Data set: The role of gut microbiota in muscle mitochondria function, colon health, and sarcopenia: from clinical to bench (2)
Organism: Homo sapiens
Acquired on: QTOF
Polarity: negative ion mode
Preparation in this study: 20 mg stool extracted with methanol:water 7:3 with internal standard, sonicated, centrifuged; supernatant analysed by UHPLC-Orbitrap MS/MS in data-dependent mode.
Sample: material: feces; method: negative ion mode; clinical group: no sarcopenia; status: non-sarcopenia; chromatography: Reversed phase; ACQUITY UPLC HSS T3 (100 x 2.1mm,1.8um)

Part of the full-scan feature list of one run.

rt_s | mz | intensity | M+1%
242 | 219.846 | 4.3e3 | -
242 | 255.822 | 2.8e3 | -
245 | 204.067 | 1.1e5 | 7
245 | 220.061 | 1.2e4 | 10
245 | 158.061 | 8.4e3 | 12
245 | 144.045 | 5.5e3 | 9
245 | 328.931 | 3.6e3 | 17
245 | 249.051 | 1.9e3 | -
245 | 116.051 | 1.8e3 | -
245 | 125.874 | 1.8e3 | -
245 | 130.066 | 1.5e3 | -
245 | 526.282 | 1.4e3 | 40
245 | 507.223 | 8.9e3 | 20
245 | 128.051 | 2.5e3 | 16
247 | 101.061 | 1.1e4 | 5
249 | 707.149 | 1.7e4 | 23
249 | 301.071 | 1.6e4 | 13
250 | 672.178 | 3.3e5 | 24
250 | 609.183 | 3.1e5 | 25
250 | 645.159 | 1.3e5 | 20
250 | 770.022 | 3.6e3 | 27
250 | 723.173 | 2.7e3 | 30
250 | 654.166 | 1.6e3 | 33
250 | 734.045 | 2.1e3 | -
253 | 523.326 | 2.8e3 | 32
253 | 526.300 | 2.5e3 | 32
253 | 499.282 | 2.1e3 | 25
254 | 329.102 | 2.4e3 | 20
254 | 527.357 | 4.0e3 | 23
254 | 392.098 | 2.1e3 | 26
254 | 503.313 | 1.5e3 | -
255 | 141.868 | 2.1e3 | -
257 | 101.061 | 4.9e4 | 4
257 | 315.123 | 1.3e4 | 12
257 | 378.118 | 1.7e3 | 21
258 | 317.138 | 1.9e3 | 23
259 | 526.284 | 5.8e3 | 28
260 | 165.072 | 1.8e4 | 8
260 | 121.082 | 1.4e4 | 6
261 | 295.154 | 1.9e3 | 24
261 | 263.096 | 1.4e3 | -
262 | 157.087 | 1.8e3 | -
263 | 265.108 | 2.4e3 | 16
263 | 333.007 | 1.4e3 | -
265 | 235.000 | 2.0e4 | 10
265 | 278.990 | 1.6e4 | 11
265 | 174.997 | 4.1e3 | -
265 | 245.139 | 2.3e3 | 12
265 | 150.002 | 1.7e3 | -
265 | 187.098 | 1.6e4 | 6
265 | 267.030 | 1.2e4 | 12
265 | 269.045 | 7.6e3 | 14
265 | 343.212 | 2.0e3 | -
265 | 125.097 | 1.5e3 | -
266 | 239.035 | 1.8e3 | -
266 | 295.154 | 7.4e3 | 14
268 | 526.283 | 1.8e3 | 32
269 | 489.212 | 1.2e4 | 20
269 | 235.139 | 4.7e3 | 17
269 | 552.207 | 1.9e3 | 27
270 | 329.102 | 5.8e3 | 16
270 | 392.098 | 2.6e3 | 16
270 | 121.029 | 1.0e4 | 9
270 | 501.297 | 2.1e3 | 27
271 | 525.342 | 3.1e3 | 31
271 | 528.316 | 3.1e3 | 24
271 | 241.144 | 2.1e3 | -
273 | 319.190 | 1.6e3 | 22
274 | 314.139 | 5.9e3 | 22
274 | 377.135 | 2.9e3 | 20
274 | 293.103 | 1.9e3 | -
274 | 350.116 | 1.4e3 | -
276 | 293.139 | 5.1e3 | 18
276 | 159.102 | 4.5e3 | 10
276 | 91.056 | 3.0e4 | 5
276 | 271.191 | 4.1e3 | 13
276 | 321.181 | 1.4e3 | -
277 | 317.150 | 4.0e3 | 19
279 | 197.808 | 8.5e3 | -
279 | 164.836 | 1.4e3 | -
279 | 209.949 | 1.4e3 | -
280 | 162.839 | 4.8e3 | -
280 | 199.805 | 4.5e3 | -
280 | 267.160 | 2.2e3 | -
280 | 130.066 | 2.2e3 | -
281 | 389.124 | 1.7e3 | 25
282 | 185.118 | 2.4e3 | -
283 | 591.317 | 7.7e3 | 33
283 | 283.118 | 3.1e3 | 14
284 | 593.334 | 1.1e5 | 26
284 | 656.328 | 1.1e4 | 26
284 | 243.124 | 4.1e3 | 12
284 | 629.308 | 2.1e3 | 37
284 | 589.301 | 1.5e3 | 40
284 | 691.300 | 3.4e3 | 32
285 | 317.149 | 2.1e3 | 20
286 | 259.155 | 1.4e3 | -
287 | 556.238 | 2.4e3 | 26
287 | 493.243 | 1.9e4 | 19
288 | 495.257 | 2.6e3 | 23
288 | 382.161 | 2.4e3 | 19
288 | 479.264 | 2.1e3 | 33
288 | 319.166 | 1.8e4 | 13
288 | 417.157 | 2.0e3 | 24
288 | 259.182 | 1.7e3 | 22
291 | 313.108 | 8.3e3 | 17
291 | 327.086 | 5.0e3 | 21
291 | 349.084 | 3.7e3 | 17
292 | 376.103 | 1.5e4 | 17
292 | 593.186 | 6.7e3 | 28
292 | 656.181 | 5.1e3 | 28
292 | 629.163 | 4.0e3 | 26
293 | 549.234 | 1.5e5 | 22
293 | 612.228 | 5.7e3 | 25
293 | 571.214 | 2.3e3 | 32
293 | 647.200 | 2.1e3 | 31
293 | 585.209 | 1.9e3 | 31
295 | 297.134 | 6.0e3 | 14
295 | 364.139 | 1.8e3 | 22
296 | 301.144 | 2.5e3 | 18
296 | 343.121 | 2.3e3 | -
296 | 341.105 | 1.6e3 | 26
297 | 479.264 | 7.0e3 | 24
297 | 253.050 | 7.0e3 | 14
297 | 515.240 | 1.6e3 | -
297 | 542.259 | 1.5e3 | 32
298 | 201.113 | 6.5e3 | 9
299 | 481.280 | 1.6e4 | 20
299 | 544.275 | 4.6e3 | 22
299 | 517.255 | 4.0e3 | 29
300 | 568.294 | 3.4e4 | 20
301 | 255.821 | 4.4e3 | 10
301 | 221.843 | 3.6e3 | -
301 | 255.066 | 3.0e3 | 16
301 | 209.948 | 1.5e3 | -
302 | 349.001 | 4.2e3 | 17
304 | 479.265 | 1.9e5 | 19
304 | 542.260 | 9.5e4 | 19
304 | 515.241 | 2.4e4 | 19
304 | 959.535 | 9.4e3 | 40
304 | 577.231 | 6.7e3 | 27
304 | 640.105 | 4.2e3 | 24
304 | 593.256 | 1.8e3 | 31
304 | 564.240 | 1.7e3 | 28
304 | 501.246 | 1.7e3 | 29
304 | 604.128 | 1.5e3 | 34
305 | 287.055 | 2.1e3 | -
305 | 529.139 | 4.9e3 | 23
306 | 466.144 | 8.2e3 | 19
307 | 323.622 | 5.0e3 | 37
307 | 293.611 | 1.8e3 | 34
308 | 349.084 | 1.4e3 | 26
309 | 305.081 | 2.9e4 | 8
309 | 376.103 | 1.1e4 | 17
309 | 313.108 | 1.0e4 | 17
310 | 465.285 | 2.4e4 | 18
310 | 528.280 | 1.0e4 | 24
310 | 501.261 | 4.2e3 | 28
311 | 115.077 | 1.5e3 | -
313 | 726.380 | 1.8e3 | 39
313 | 789.376 | 1.8e3 | 43
314 | 473.217 | 1.4e4 | 22
314 | 536.212 | 2.4e3 | 28
315 | 477.248 | 4.4e3 | 27
316 | 323.186 | 1.6e3 | -
316 | 357.101 | 1.4e3 | 19
317 | 188.072 | 6.6e3 | 11
318 | 179.071 | 7.3e3 | 10
318 | 127.077 | 4.5e4 | 6
319 | 115.077 | 5.7e4 | 5
319 | 393.195 | 1.8e4 | 14
319 | 171.103 | 2.1e3 | -
320 | 195.811 | 7.9e3 | -
320 | 231.064 | 2.8e3 | 13
321 | 149.061 | 4.6e5 | 6
321 | 321.110 | 2.8e3 | 16
321 | 234.038 | 2.5e3 | -
321 | 479.264 | 4.2e4 | 19
321 | 542.259 | 4.7e3 | 23
321 | 577.231 | 1.7e3 | 30
321 | 310.023 | 1.5e3 | -
321 | 207.019 | 1.4e3 | -
322 | 515.240 | 2.8e3 | 26
323 | 568.294 | 1.6e4 | 25
323 | 173.118 | 6.8e3 | 9
324 | 465.284 | 5.7e3 | 24
327 | 377.069 | 1.7e3 | 23
328 | 273.077 | 3.5e3 | -
331 | 305.186 | 2.2e3 | -
331 | 174.997 | 1.7e3 | -
333 | 323.621 | 1.5e3 | 42
334 | 221.843 | 3.8e3 | -
334 | 219.845 | 6.0e3 | -
335 | 255.822 | 5.1e3 | -
335 | 473.217 | 2.7e3 | 29
335 | 327.217 | 1.7e3 | -
336 | 257.819 | 5.0e3 | -
336 | 273.077 | 2.3e3 | -
336 | 259.816 | 1.8e3 | -
337 | 215.129 | 1.9e3 | -
